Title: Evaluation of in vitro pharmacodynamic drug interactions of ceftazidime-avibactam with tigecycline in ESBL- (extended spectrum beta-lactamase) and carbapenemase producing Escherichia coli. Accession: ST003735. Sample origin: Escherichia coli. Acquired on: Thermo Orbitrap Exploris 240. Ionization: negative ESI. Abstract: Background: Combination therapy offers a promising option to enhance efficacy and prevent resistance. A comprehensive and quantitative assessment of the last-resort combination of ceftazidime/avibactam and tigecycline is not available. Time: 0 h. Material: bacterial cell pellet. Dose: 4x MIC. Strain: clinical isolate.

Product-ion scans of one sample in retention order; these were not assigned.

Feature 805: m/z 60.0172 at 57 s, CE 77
- > 30 %: 60.0173
- ≤ 5 %: 59.0139

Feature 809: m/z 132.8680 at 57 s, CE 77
- > 30 %: 132.8681
- 5–30 %: 71.0142,115.0044
- ≤ 5 %: 73.9624,81.0899,107.1439,131.0045

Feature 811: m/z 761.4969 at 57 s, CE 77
- > 30 %: 152.9960,253.2175,255.2335,281.2490,295.2643
- 5–30 %: 171.0065,253.1835,267.2338,268.2369,269.2153,269.2461,297.2430,483.2733,509.2884

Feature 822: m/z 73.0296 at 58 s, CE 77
- > 30 %: 73.0296

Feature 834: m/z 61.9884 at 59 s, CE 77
- > 30 %: 61.9885
- 5–30 %: 45.9936

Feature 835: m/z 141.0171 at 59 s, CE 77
- > 30 %: 59.0139
- ≤ 5 %: 41.9036

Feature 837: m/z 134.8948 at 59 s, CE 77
- > 30 %: 134.8949
- 5–30 %: 99.9263
- ≤ 5 %: 103.1418

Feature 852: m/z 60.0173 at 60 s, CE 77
- > 30 %: 60.0173

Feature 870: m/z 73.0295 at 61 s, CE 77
- > 30 %: 73.0296

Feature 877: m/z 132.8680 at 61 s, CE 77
- > 30 %: 132.8680
- 5–30 %: 46.6401,64.8987,94.2175,124.3541

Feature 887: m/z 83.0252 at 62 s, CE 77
- > 30 %: 41.0147,83.0252

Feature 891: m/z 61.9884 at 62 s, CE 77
- > 30 %: 61.9885
- 5–30 %: 45.9935
